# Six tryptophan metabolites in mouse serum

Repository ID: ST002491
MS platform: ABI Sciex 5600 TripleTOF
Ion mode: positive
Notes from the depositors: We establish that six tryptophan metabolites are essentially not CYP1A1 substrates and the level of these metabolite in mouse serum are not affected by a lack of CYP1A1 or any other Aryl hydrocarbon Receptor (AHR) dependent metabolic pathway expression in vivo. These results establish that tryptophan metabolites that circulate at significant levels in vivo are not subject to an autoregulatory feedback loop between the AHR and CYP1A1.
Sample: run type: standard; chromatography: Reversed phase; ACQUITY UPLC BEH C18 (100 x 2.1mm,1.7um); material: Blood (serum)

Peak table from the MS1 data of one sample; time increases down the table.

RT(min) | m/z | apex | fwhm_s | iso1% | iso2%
1.64 | 97.9682 | 6.8e2 | 93 | - | -
1.64 | 55.9339 | 1.9e2 | 96 | - | -
1.64 | 193.9209 | 1.2e2 | 18 | - | -
1.64 | 234.9451 | 7.1e1 | 65 | - | -
1.64 | 209.9444 | 6.0e1 | 49 | - | -
1.64 | 118.9418 | 5.4e1 | 16 | - | -
1.64 | 159.1132 | 3.8e1 | 16 | - | -
1.64 | 354.8753 | 3.7e1 | 16 | - | -
1.64 | 114.0909 | 3.6e1 | 13 | - | -
1.69 | 293.8552 | 1.4e2 | 13 | - | -
1.69 | 257.2478 | 1.0e2 | 16 | - | -
1.69 | 159.1452 | 6.9e1 | 21 | - | -
1.69 | 281.0493 | 6.3e1 | 31 | - | -
1.69 | 140.9639 | 5.6e1 | 21 | - | -
1.69 | 285.2778 | 5.5e1 | 16 | - | -
1.69 | 239.1622 | 4.8e1 | 10 | - | -
1.69 | 141.9364 | 4.5e1 | 13 | - | -
1.69 | 355.0727 | 3.9e1 | 23 | - | -
1.69 | 53.9387 | 3.8e1 | 28 | - | -
1.73 | 195.9126 | 3.4e2 | 21 | 21 | -
1.73 | 145.9293 | 1.9e2 | 31 | - | -
1.73 | 371.1008 | 1.8e2 | 28 | - | -
1.73 | 275.8899 | 1.4e2 | 31 | - | -
1.73 | 304.8922 | 1.3e2 | 13 | - | -
1.73 | 372.1010 | 1.3e2 | 26 | - | -
1.73 | 56.9417 | 1.3e2 | 36 | - | -
1.73 | 358.2016 | 1.2e2 | 23 | - | -
1.73 | 373.0994 | 7.9e1 | 10 | - | -
1.73 | 206.9469 | 7.8e1 | 23 | - | -
1.73 | 186.9807 | 7.8e1 | 16 | - | -
1.73 | 195.1008 | 7.6e1 | 36 | - | -
1.73 | 139.9870 | 6.7e1 | 16 | - | -
1.73 | 361.2369 | 6.6e1 | 23 | - | -
1.73 | 213.9229 | 6.5e1 | 18 | - | -
1.73 | 121.0647 | 6.3e1 | 85 | - | -
1.73 | 446.1209 | 4.7e1 | 21 | - | -
1.73 | 75.0269 | 3.0e1 | 13 | - | -
1.77 | 176.9842 | 1.7e2 | 26 | - | -
1.77 | 408.7858 | 6.9e1 | 26 | - | -
1.77 | 253.1792 | 5.7e1 | 21 | - | -
1.77 | 56.9644 | 3.1e1 | 26 | - | -
1.81 | 217.1060 | 1.4e2 | 31 | - | -
1.81 | 257.1469 | 1.4e2 | 36 | - | -
1.81 | 99.9686 | 1.0e2 | 34 | - | -
1.81 | 191.9378 | 1.0e2 | 67 | - | -
1.81 | 273.1649 | 9.2e1 | 18 | - | -
1.81 | 331.8152 | 8.9e1 | 31 | - | -
1.81 | 223.9052 | 8.6e1 | 21 | - | -
1.81 | 140.9923 | 8.4e1 | 34 | - | -
1.81 | 110.0594 | 7.8e1 | 13 | - | -
1.81 | 270.8871 | 6.4e1 | 23 | - | -
1.81 | 80.0500 | 5.6e1 | 26 | - | -
1.81 | 69.0148 | 4.5e1 | 47 | - | -
1.81 | 131.1181 | 4.1e1 | 18 | - | -
1.86 | 129.0521 | 3.7e2 | 10 | - | -
1.86 | 139.9629 | 1.9e2 | 93 | - | -
1.86 | 386.1508 | 1.8e2 | 18 | - | -
1.86 | 294.8637 | 1.7e2 | 10 | - | -
1.86 | 249.1868 | 1.6e2 | 44 | - | -
1.86 | 313.8461 | 1.3e2 | 18 | - | -
1.86 | 184.9852 | 1.0e2 | 36 | - | -
1.86 | 126.9669 | 8.3e1 | 36 | - | -
1.86 | 157.0845 | 7.4e1 | 18 | - | -
1.86 | 85.9400 | 6.3e1 | 47 | - | -
1.86 | 74.0593 | 4.9e1 | 21 | - | -
1.86 | 453.7833 | 4.8e1 | 21 | - | -
1.86 | 60.0444 | 3.8e1 | 28 | - | -
1.90 | 239.0903 | 1.8e2 | 8 | - | -
1.90 | 445.1213 | 1.6e2 | 44 | - | -
1.90 | 148.9313 | 1.2e2 | 16 | - | -
1.90 | 291.8635 | 1.2e2 | 18 | - | -
1.90 | 131.9667 | 1.2e2 | 21 | - | -
1.90 | 185.1144 | 1.2e2 | 16 | - | -
1.90 | 134.0809 | 1.1e2 | 10 | - | -
1.90 | 292.1042 | 1.1e2 | 23 | - | -
1.90 | 363.7910 | 8.9e1 | 21 | - | -
1.90 | 235.1692 | 6.8e1 | 23 | - | -
1.90 | 193.9275 | 6.5e1 | 16 | - | -
1.90 | 136.0611 | 6.3e1 | 34 | - | -
1.90 | 171.1005 | 6.1e1 | 34 | - | -
1.90 | 331.2126 | 5.7e1 | 18 | - | -
1.90 | 315.1791 | 5.5e1 | 23 | - | -
1.90 | 107.9494 | 4.4e1 | 34 | - | -
1.90 | 67.9982 | 4.2e1 | 13 | - | -
1.90 | 72.0802 | 2.6e1 | 21 | - | -
1.94 | 55.0069 | 1.6e2 | 21 | - | -
1.94 | 82.9963 | 1.2e2 | 23 | - | -
1.94 | 226.9532 | 6.8e1 | 39 | - | -
1.94 | 67.0222 | 4.3e1 | 13 | - | -
1.94 | 161.0125 | 3.5e1 | 39 | - | -
1.94 | 359.2064 | 3.3e1 | 18 | - | -
1.99 | 189.1016 | 6.1e2 | 8 | - | -
1.99 | 113.9630 | 3.4e2 | 44 | - | -
1.99 | 384.3115 | 1.5e2 | 23 | - | -
1.99 | 102.0913 | 6.3e1 | 36 | - | -
1.99 | 115.9632 | 4.6e1 | 34 | - | -
1.99 | 77.9974 | 2.5e1 | 13 | - | -
2.03 | 122.9636 | 2.8e2 | 16 | - | -
2.03 | 182.9848 | 1.6e2 | 60 | - | -
2.03 | 133.9269 | 1.5e2 | 142 | - | -
2.03 | 124.9657 | 1.5e2 | 34 | - | -
2.03 | 205.0842 | 1.5e2 | 26 | - | -
2.03 | 101.9635 | 1.3e2 | 21 | - | -
2.03 | 118.9398 | 8.8e1 | 39 | - | -
2.03 | 73.9447 | 7.3e1 | 88 | - | -
2.03 | 89.5063 | 4.5e1 | 21 | - | -
2.03 | 132.9298 | 3.8e1 | 18 | - | -
2.07 | 393.2975 | 1.7e2 | 18 | - | -
2.07 | 98.9619 | 1.5e2 | 26 | - | -
2.07 | 371.3140 | 1.1e2 | 31 | - | -
2.07 | 159.1121 | 8.4e1 | 31 | - | -
2.07 | 245.0748 | 6.7e1 | 26 | - | -
2.07 | 138.9722 | 6.5e1 | 39 | - | -
2.07 | 246.8623 | 6.2e1 | 39 | - | -
2.07 | 241.2505 | 6.1e1 | 49 | - | -
2.07 | 237.1461 | 3.7e1 | 31 | - | -
2.07 | 90.9454 | 3.5e1 | 36 | - | -
2.12 | 159.0672 | 4.1e2 | 18 | - | -
2.12 | 162.0548 | 1.7e2 | 26 | - | -
2.12 | 163.0753 | 1.7e2 | 62 | - | -
2.12 | 519.1391 | 1.0e2 | 36 | - | -
2.12 | 332.0959 | 1.0e2 | 34 | - | -
2.12 | 56.1557 | 7.5e1 | 62 | - | -
2.12 | 363.0764 | 6.4e1 | 26 | - | -
2.16 | 417.1168 | 7.8e2 | 10 | - | -
2.16 | 191.0807 | 4.3e2 | 10 | - | -
2.16 | 258.8861 | 3.8e2 | 21 | - | -
2.16 | 143.9585 | 2.5e2 | 96 | - | -
2.16 | 336.8599 | 1.6e2 | 18 | - | -
2.16 | 81.9360 | 1.6e2 | 16 | - | -
2.16 | 279.0937 | 1.6e2 | 80 | - | -
2.16 | 149.0228 | 1.4e2 | 114 | - | -
2.16 | 61.0087 | 1.1e2 | 10 | - | -
2.16 | 62.8655 | 1.0e2 | 13 | - | -
2.16 | 253.8365 | 9.4e1 | 18 | - | -
2.16 | 139.1122 | 6.9e1 | 39 | - | -
2.16 | 125.9837 | 6.6e1 | 18 | - | -
2.20 | 327.0775 | 1.0e2 | 16 | - | -
2.20 | 245.8949 | 9.0e1 | 88 | - | -
2.20 | 164.9214 | 7.2e1 | 16 | - | -
2.20 | 186.9821 | 6.5e1 | 18 | - | -
2.20 | 94.9648 | 2.9e1 | 18 | - | -
2.25 | 131.9293 | 2.8e2 | 96 | - | -
2.25 | 249.1836 | 6.9e1 | 21 | - | -
2.25 | 284.8318 | 5.9e1 | 34 | - | -
2.29 | 55.0104 | 1.6e2 | 41 | - | -
2.29 | 239.1626 | 8.6e1 | 39 | - | -
2.29 | 275.1630 | 6.0e1 | 13 | - | -
2.29 | 150.9302 | 3.1e1 | 26 | - | -
2.33 | 361.2358 | 1.2e2 | 21 | - | -
2.33 | 304.8928 | 1.1e2 | 13 | - | -
2.33 | 275.8891 | 1.1e2 | 57 | - | -
2.33 | 110.0083 | 1.1e2 | 54 | - | -
2.33 | 293.8554 | 1.0e2 | 26 | - | -
2.33 | 210.9399 | 7.4e1 | 13 | - | -
2.33 | 355.1105 | 6.9e1 | 21 | - | -
2.33 | 125.9658 | 5.5e1 | 28 | - | -
2.33 | 219.8970 | 4.6e1 | 31 | - | -
2.33 | 255.8344 | 3.6e1 | 10 | - | -
2.33 | 238.9372 | 3.3e1 | 16 | - | -
2.38 | 128.9697 | 1.4e2 | 41 | - | -
2.38 | 176.9846 | 1.2e2 | 49 | - | -
2.38 | 69.0108 | 1.0e2 | 26 | - | -
2.38 | 146.9370 | 8.7e1 | 21 | - | -
2.38 | 257.2453 | 7.2e1 | 23 | - | -
2.38 | 141.0700 | 6.9e1 | 85 | - | -
2.38 | 331.8107 | 6.5e1 | 21 | - | -
2.38 | 177.0895 | 5.1e1 | 34 | - | -
2.42 | 75.0438 | 8.1e1 | 88 | - | -
2.42 | 193.9198 | 7.9e1 | 49 | - | -
2.42 | 273.8871 | 5.8e1 | 21 | - | -
2.42 | 301.1408 | 5.5e1 | 39 | - | -
2.46 | 285.2791 | 7.2e1 | 21 | - | -
2.46 | 193.1219 | 6.0e1 | 21 | - | -
2.46 | 218.9261 | 4.9e1 | 21 | - | -
2.46 | 285.8815 | 4.4e1 | 21 | - | -
2.46 | 219.1730 | 4.2e1 | 21 | - | -
2.46 | 274.0921 | 4.0e1 | 18 | - | -
2.46 | 155.0023 | 4.0e1 | 21 | - | -
2.46 | 354.8746 | 3.6e1 | 21 | - | -
2.51 | 75.0259 | 6.0e2 | 10 | - | -
2.51 | 176.9294 | 3.0e2 | 16 | - | -
2.51 | 232.9799 | 1.6e2 | 10 | - | -
2.51 | 116.0518 | 1.6e2 | 8 | - | -
2.51 | 309.2039 | 1.5e2 | 132 | - | -
2.51 | 414.2747 | 1.2e2 | 13 | - | -
2.51 | 204.9357 | 1.2e2 | 8 | - | -
2.51 | 223.9080 | 8.7e1 | 16 | - | -
2.51 | 171.9511 | 8.3e1 | 13 | - | -
2.51 | 148.9333 | 7.7e1 | 23 | - | -
2.51 | 217.8597 | 6.2e1 | 21 | - | -
2.51 | 226.9514 | 5.5e1 | 44 | - | -
2.51 | 134.9926 | 5.3e1 | 10 | - | -
2.51 | 101.0033 | 3.7e1 | 18 | - | -
2.55 | 55.0075 | 1.4e2 | 16 | - | -
2.55 | 217.1038 | 5.5e1 | 39 | - | -
2.59 | 239.0883 | 1.0e2 | 39 | - | -
2.59 | 303.8843 | 7.3e1 | 28 | - | -
2.59 | 386.1512 | 5.1e1 | 26 | - | -
2.59 | 78.9850 | 3.6e1 | 23 | - | -
2.64 | 257.2484 | 1.0e2 | 21 | - | -
2.64 | 385.3130 | 9.6e1 | 36 | - | -
2.64 | 157.0832 | 6.8e1 | 31 | - | -
2.64 | 171.0987 | 6.6e1 | 41 | - | -
2.64 | 213.9226 | 6.5e1 | 26 | - | -
2.64 | 237.1445 | 6.4e1 | 23 | - | -
2.64 | 179.1038 | 5.7e1 | 18 | - | -
2.64 | 186.9788 | 5.5e1 | 26 | - | -
2.64 | 127.9747 | 4.7e1 | 44 | - | -
2.64 | 210.9240 | 4.6e1 | 36 | - | -
2.64 | 111.0084 | 3.0e1 | 10 | - | -
2.68 | 142.9605 | 2.1e2 | 88 | - | -
2.68 | 145.9291 | 2.0e2 | 60 | - | -
2.68 | 279.1601 | 1.5e2 | 26 | - | -
2.68 | 392.2851 | 1.4e2 | 44 | - | -
2.68 | 182.9619 | 1.3e2 | 119 | - | -
2.68 | 364.1289 | 1.3e2 | 10 | - | -
2.68 | 140.9617 | 1.2e2 | 16 | - | -
2.68 | 134.0820 | 1.1e2 | 18 | - | -
2.68 | 83.9396 | 9.0e1 | 13 | - | -
2.68 | 297.0830 | 6.8e1 | 41 | - | -
2.68 | 95.9734 | 6.7e1 | 73 | - | -
2.68 | 229.1429 | 5.9e1 | 28 | - | -
2.68 | 167.1045 | 4.2e1 | 26 | - | -
2.72 | 388.1251 | 3.8e2 | 10 | - | -
2.72 | 349.1197 | 2.2e2 | 13 | - | -
2.72 | 184.9853 | 1.5e2 | 41 | - | -
2.72 | 84.9595 | 1.2e2 | 70 | - | -
2.72 | 209.9407 | 9.6e1 | 18 | - | -
2.72 | 110.0594 | 5.8e1 | 39 | - | -
2.72 | 136.0743 | 5.2e1 | 13 | - | -
2.72 | 80.0488 | 5.2e1 | 41 | - | -
2.72 | 123.0441 | 4.6e1 | 62 | - | -
2.72 | 69.0444 | 4.3e1 | 49 | - | -
2.72 | 135.9443 | 3.3e1 | 47 | - | -
2.76 | 236.9388 | 3.0e2 | 54 | 12 | -
2.76 | 453.7846 | 1.1e2 | 18 | - | -
2.76 | 303.8548 | 1.0e2 | 21 | - | -
2.76 | 292.1044 | 9.3e1 | 18 | - | -
2.76 | 234.9468 | 8.3e1 | 31 | - | -
2.76 | 223.0619 | 8.2e1 | 21 | - | -
2.76 | 139.9858 | 6.7e1 | 13 | - | -
2.76 | 520.1438 | 5.6e1 | 16 | - | -
2.76 | 145.0491 | 4.8e1 | 31 | - | -
2.81 | 416.3708 | 4.0e1 | 23 | - | -
2.85 | 332.0964 | 9.3e1 | 49 | - | -
2.85 | 356.2789 | 3.9e1 | 34 | - | -
2.85 | 52.0053 | 3.8e1 | 60 | - | -
2.85 | 100.9313 | 3.6e1 | 16 | - | -
2.89 | 392.2910 | 9.1e1 | 39 | - | -
2.89 | 303.8834 | 7.0e1 | 18 | - | -
2.89 | 262.8563 | 6.1e1 | 21 | - | -
2.89 | 372.1048 | 5.4e1 | 31 | - | -
2.89 | 218.9261 | 4.2e1 | 10 | - | -
2.89 | 226.9078 | 3.6e1 | 13 | - | -
2.94 | 216.0994 | 1.3e2 | 10 | - | -
2.94 | 348.0701 | 7.1e1 | 23 | - | -
2.94 | 235.1684 | 6.7e1 | 44 | - | -
2.94 | 285.2791 | 6.4e1 | 10 | - | -
2.94 | 221.1535 | 4.9e1 | 67 | - | -
2.94 | 363.0758 | 4.0e1 | 10 | - | -
2.94 | 177.0560 | 3.6e1 | 10 | - | -
2.98 | 194.1177 | 5.8e2 | 10 | - | -
2.98 | 343.8399 | 7.2e1 | 31 | - | -
2.98 | 108.0806 | 5.5e1 | 16 | - | -
2.98 | 386.1505 | 5.3e1 | 13 | - | -
3.02 | 173.0782 | 5.0e2 | 18 | - | -
3.02 | 122.0959 | 4.4e2 | 16 | - | -
3.02 | 162.0550 | 3.7e2 | 10 | - | -
3.02 | 336.1331 | 1.7e2 | 21 | - | -
3.02 | 178.1218 | 1.7e2 | 18 | - | -
3.02 | 184.0572 | 1.1e2 | 23 | - | -
3.02 | 253.9087 | 7.0e1 | 28 | - | -
3.02 | 140.9942 | 6.9e1 | 34 | - | -
3.02 | 125.9866 | 5.5e1 | 36 | - | -
3.02 | 130.0506 | 4.6e1 | 18 | - | -
3.02 | 56.9645 | 4.3e1 | 111 | - | -
3.07 | 211.0968 | 8.4e2 | 8 | - | -
3.07 | 160.0759 | 3.5e2 | 13 | - | -
3.07 | 91.0540 | 1.5e2 | 16 | - | -
3.07 | 279.0909 | 5.8e1 | 13 | - | -
3.11 | 301.0741 | 1.1e2 | 31 | - | -
3.11 | 129.9720 | 1.1e2 | 10 | - | -
3.11 | 304.8909 | 8.3e1 | 23 | - | -
3.11 | 111.9681 | 5.6e1 | 31 | - | -
3.11 | 123.9648 | 5.4e1 | 16 | - | -
3.15 | 392.2870 | 1.4e2 | 31 | - | -
3.15 | 114.0908 | 7.4e1 | 26 | - | -
3.15 | 352.1302 | 5.4e1 | 18 | - | -
3.15 | 351.0993 | 4.9e1 | 39 | - | -
3.20 | 221.0926 | 3.4e2 | 10 | - | -
3.20 | 356.2796 | 5.4e1 | 26 | - | -
3.24 | 218.9293 | 4.9e1 | 28 | - | -
3.28 | 148.9323 | 1.0e2 | 23 | - | -
3.28 | 303.8839 | 8.0e1 | 34 | - | -
3.28 | 157.9646 | 6.7e1 | 23 | - | -
3.28 | 226.9547 | 5.9e1 | 21 | - | -
3.28 | 191.1041 | 4.4e1 | 8 | - | -
3.28 | 145.0486 | 3.4e1 | 36 | - | -
3.28 | 121.0638 | 3.1e1 | 23 | - | -
3.28 | 95.9723 | 3.1e1 | 16 | - | -
3.33 | 255.0587 | 3.6e2 | 28 | - | -
3.33 | 245.0772 | 1.9e2 | 13 | - | -
3.33 | 163.0769 | 1.8e2 | 13 | - | -
3.33 | 371.3140 | 1.4e2 | 16 | - | -
3.33 | 209.9441 | 1.4e2 | 10 | - | -
3.33 | 327.0783 | 1.1e2 | 13 | - | -
3.33 | 193.9205 | 9.3e1 | 23 | - | -
3.33 | 139.1112 | 7.8e1 | 16 | - | -
3.33 | 519.1380 | 7.6e1 | 54 | - | -
3.33 | 280.0935 | 7.0e1 | 28 | - | -
3.33 | 56.9418 | 6.9e1 | 21 | - | -
3.37 | 113.1067 | 2.3e2 | 49 | - | -
3.37 | 384.3103 | 2.2e2 | 47 | - | -
3.37 | 185.1150 | 1.6e2 | 18 | - | -
3.37 | 171.9910 | 1.4e2 | 28 | - | -
3.37 | 195.1019 | 1.2e2 | 21 | - | -
3.37 | 301.1406 | 9.9e1 | 18 | - | -
3.37 | 408.7923 | 8.9e1 | 21 | - | -
3.37 | 303.8508 | 4.4e1 | 18 | - | -
3.37 | 118.9391 | 3.1e1 | 18 | - | -
3.41 | 177.0895 | 5.9e1 | 21 | - | -
3.41 | 348.8870 | 4.7e1 | 21 | - | -
3.41 | 136.1112 | 3.5e1 | 13 | - | -
3.46 | 52.0057 | 3.6e1 | 54 | - | -
3.46 | 223.9860 | 3.4e1 | 13 | - | -
3.46 | 261.1474 | 2.6e1 | 21 | - | -
3.50 | 253.1804 | 8.2e1 | 26 | - | -
3.50 | 126.9636 | 8.1e1 | 26 | - | -
3.50 | 286.9217 | 7.5e1 | 36 | - | -
3.50 | 445.1196 | 6.8e1 | 31 | - | -
3.50 | 234.0952 | 6.6e1 | 13 | - | -
3.50 | 281.0514 | 6.6e1 | 28 | - | -
3.50 | 295.8524 | 5.8e1 | 18 | - | -
3.50 | 372.1010 | 5.1e1 | 16 | - | -
3.50 | 296.8539 | 4.9e1 | 13 | - | -
3.50 | 151.1125 | 4.8e1 | 16 | - | -
3.50 | 187.9234 | 4.4e1 | 39 | - | -
3.54 | 361.2359 | 7.3e1 | 18 | - | -
3.54 | 225.9128 | 7.1e1 | 18 | - | -
3.54 | 77.3427 | 6.6e1 | 57 | - | -
3.54 | 101.9633 | 5.8e1 | 16 | - | -
3.54 | 219.1743 | 5.6e1 | 21 | - | -
3.54 | 139.9879 | 5.1e1 | 21 | - | -
3.54 | 212.0529 | 4.7e1 | 26 | - | -
3.54 | 241.2526 | 3.9e1 | 18 | - | -
3.54 | 115.9384 | 3.3e1 | 13 | - | -
3.54 | 90.5058 | 2.5e1 | 16 | - | -
3.54 | 60.0803 | 2.0e1 | 23 | - | -
3.58 | 183.0721 | 7.2e1 | 18 | - | -
3.58 | 157.9670 | 5.8e1 | 28 | - | -
3.58 | 274.0921 | 4.9e1 | 34 | - | -
3.58 | 178.1234 | 4.5e1 | 21 | - | -
3.58 | 69.9934 | 3.5e1 | 39 | - | -
3.63 | 217.1050 | 5.3e2 | 16 | 15 | -
3.63 | 436.3421 | 1.8e2 | 13 | - | -
3.63 | 393.2983 | 1.3e2 | 54 | - | -
3.63 | 191.9389 | 1.0e2 | 23 | - | -
3.63 | 275.1619 | 8.9e1 | 18 | - | -
3.63 | 313.9064 | 7.5e1 | 21 | - | -
3.63 | 301.1454 | 7.3e1 | 16 | - | -
3.63 | 235.1691 | 7.0e1 | 47 | - | -
3.63 | 240.1784 | 4.7e1 | 18 | - | -
3.63 | 132.9647 | 3.3e1 | 23 | - | -
3.67 | 358.2013 | 2.1e2 | 23 | - | -
3.67 | 279.0939 | 1.8e2 | 39 | - | -
3.67 | 293.8553 | 1.5e2 | 23 | - | -
3.67 | 359.2044 | 1.3e2 | 21 | - | -
3.67 | 137.9642 | 1.3e2 | 16 | - | -
3.67 | 258.8864 | 1.1e2 | 47 | - | -
3.67 | 241.8823 | 1.1e2 | 23 | - | -
3.67 | 169.0858 | 1.1e2 | 13 | - | -
3.67 | 179.1049 | 1.1e2 | 36 | - | -
3.67 | 114.9705 | 1.0e2 | 150 | - | -
3.67 | 114.0921 | 9.7e1 | 10 | - | -
3.67 | 223.0640 | 9.4e1 | 26 | - | -
3.67 | 129.0530 | 8.5e1 | 26 | - | -
3.67 | 182.9847 | 8.5e1 | 52 | - | -
3.67 | 363.0763 | 7.5e1 | 34 | - | -
3.67 | 120.9676 | 6.5e1 | 21 | - | -
3.67 | 247.8921 | 6.2e1 | 18 | - | -
3.67 | 136.0609 | 6.0e1 | 21 | - | -
3.67 | 177.0558 | 5.3e1 | 18 | - | -
3.67 | 88.0755 | 3.7e1 | 44 | - | -
3.71 | 194.1174 | 1.8e2 | 36 | - | -
3.71 | 171.0632 | 1.1e2 | 18 | - | -
3.71 | 184.9837 | 5.7e1 | 26 | - | -
3.71 | 72.0808 | 4.7e1 | 85 | - | -
3.76 | 55.0072 | 1.9e2 | 70 | - | -
3.76 | 385.3125 | 6.6e1 | 36 | - | -
3.76 | 108.9595 | 6.4e1 | 39 | - | -
3.80 | 55.0104 | 1.8e2 | 36 | - | -
3.80 | 122.0960 | 1.4e2 | 44 | - | -
3.80 | 187.0712 | 6.1e1 | 21 | - | -
3.80 | 221.1534 | 3.9e1 | 31 | - | -
3.84 | 136.1109 | 3.9e1 | 28 | - | -
3.84 | 149.0441 | 3.2e1 | 18 | - | -
3.89 | 134.0809 | 6.3e1 | 44 | - | -
3.89 | 121.0642 | 4.0e1 | 23 | - | -
3.93 | 220.0244 | 3.7e2 | 10 | - | -
